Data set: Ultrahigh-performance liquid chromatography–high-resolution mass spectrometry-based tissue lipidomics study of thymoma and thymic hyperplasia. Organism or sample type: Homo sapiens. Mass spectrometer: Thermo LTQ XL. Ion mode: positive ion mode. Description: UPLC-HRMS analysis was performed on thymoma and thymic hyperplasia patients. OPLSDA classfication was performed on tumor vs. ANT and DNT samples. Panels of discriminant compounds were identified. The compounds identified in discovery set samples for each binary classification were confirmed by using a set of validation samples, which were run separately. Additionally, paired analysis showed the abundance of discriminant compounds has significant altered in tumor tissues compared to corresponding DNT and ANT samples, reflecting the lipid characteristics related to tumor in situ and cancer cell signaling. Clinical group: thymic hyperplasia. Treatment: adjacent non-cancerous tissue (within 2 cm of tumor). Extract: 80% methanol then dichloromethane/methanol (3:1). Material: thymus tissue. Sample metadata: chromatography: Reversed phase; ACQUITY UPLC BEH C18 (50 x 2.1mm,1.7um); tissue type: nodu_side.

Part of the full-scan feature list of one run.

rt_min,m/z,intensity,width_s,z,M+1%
11.19,788.549,3.8e4,8,-,-
11.19,663.574,1.2e4,19,-,-
11.19,338.330,1.2e4,13,-,-
11.20,644.597,3.1e4,13,-,-
11.20,200.180,1.3e4,13,-,-
11.20,791.643,9.8e3,4,-,-
11.23,384.359,1.7e4,31,-,-
11.23,762.577,1.4e4,6,-,-
11.25,789.589,1.9e4,14,-,-
11.25,891.665,1.1e4,19,-,-
11.26,788.533,1.4e4,12,1,43
11.28,638.573,1.6e4,24,-,-
11.28,338.333,9.8e3,21,-,-
11.31,762.641,1.5e4,8,1,41
11.31,184.073,1.2e4,158,-,-
11.34,788.583,4.4e4,17,-,-
11.34,788.658,3.5e4,8,-,-
11.34,384.336,1.6e4,11,-,-
11.34,762.557,1.0e4,9,-,-
11.37,796.604,1.4e4,14,-,-
11.39,762.578,1.5e4,13,1,44
11.41,789.592,1.9e4,15,-,-
11.41,200.176,1.5e4,6,-,-
11.41,814.669,1.4e4,6,-,-
11.44,384.336,1.7e4,18,-,-
11.47,788.562,1.7e4,26,-,-
11.47,567.572,1.3e4,18,-,-
11.47,788.720,1.0e4,16,-,-
11.48,200.179,1.2e4,4,-,-
11.50,587.547,1.1e4,13,1,38
11.51,720.554,1.7e4,14,1,40
11.53,610.624,6.2e4,13,1,37
11.53,788.550,2.8e4,18,-,-
11.53,789.655,1.9e4,34,-,-
11.53,789.543,1.1e4,37,-,-
11.55,200.179,1.5e4,19,-,-
11.55,789.694,9.5e3,8,-,-
11.58,823.602,2.1e4,20,-,-
11.59,132.102,8.7e4,136,-,-
11.59,788.539,1.4e4,7,-,-
11.59,767.577,1.1e4,17,-,-
11.61,746.617,1.4e4,25,-,-
11.62,788.674,1.4e4,19,-,-
11.62,200.180,1.1e4,26,-,-
11.66,716.559,3.2e4,15,1,45
11.66,605.521,2.0e4,8,-,-
11.67,198.312,1.8e4,15,-,-
11.67,598.576,1.1e4,20,-,-
11.67,746.501,9.4e3,9,1,54
11.69,746.547,2.9e4,20,-,-
11.69,788.647,2.7e4,8,-,-
11.69,198.309,2.1e4,7,-,-
11.69,789.661,1.7e4,15,-,-
11.69,796.604,1.1e4,8,-,-
11.70,822.599,4.1e4,21,-,-
11.70,788.596,4.0e4,9,-,-
11.70,776.616,2.9e4,19,1,45
11.70,756.634,1.7e4,12,1,44
11.70,830.519,1.0e4,11,-,-
11.72,606.520,1.5e4,15,-,-
11.72,754.559,1.3e4,21,-,-
11.72,605.509,9.8e3,22,1,61
11.75,429.396,1.1e4,6,-,-
11.76,384.336,1.6e4,28,-,-
11.78,384.358,2.0e4,54,-,-
11.78,605.528,1.5e4,8,-,-
11.78,787.670,1.4e4,14,-,-
11.78,747.551,1.3e4,16,-,-
11.80,198.314,1.7e4,20,-,-
11.80,686.571,9.3e3,13,-,-
11.81,662.571,3.4e4,19,1,32
11.81,606.529,1.2e4,19,-,-
11.81,824.664,9.6e3,8,-,-
11.83,624.555,1.1e4,15,-,-
11.83,338.334,9.9e3,17,-,-
11.86,788.659,1.6e4,13,-,-
11.86,423.306,1.2e4,38,-,-
11.88,384.337,1.7e4,16,-,-
11.88,790.643,9.1e3,11,-,-
11.91,808.664,1.4e4,12,1,48
11.94,118.086,9.3e4,155,1,4
11.94,572.441,1.1e4,62,-,-
11.96,825.654,1.9e4,24,1,34
11.99,304.300,2.4e4,199,-,-
12.00,824.651,3.9e4,23,-,-
12.00,761.652,2.5e4,21,-,-
12.00,688.586,1.1e4,16,1,44
12.00,429.391,1.0e4,14,-,-
12.04,789.664,9.2e3,44,-,-
12.07,848.650,2.3e4,23,-,-
12.09,768.690,1.4e4,89,-,-
12.09,762.653,1.1e4,23,-,-
12.12,845.608,3.2e4,25,-,-
12.12,804.588,1.1e4,17,1,61
12.12,200.181,9.1e3,18,-,-
12.13,866.662,4.7e4,26,1,55
12.17,198.316,1.3e4,8,-,-
12.18,151.035,9.3e3,35,-,-
12.20,844.605,5.9e4,27,-,-
12.20,115.123,1.7e4,10,-,-
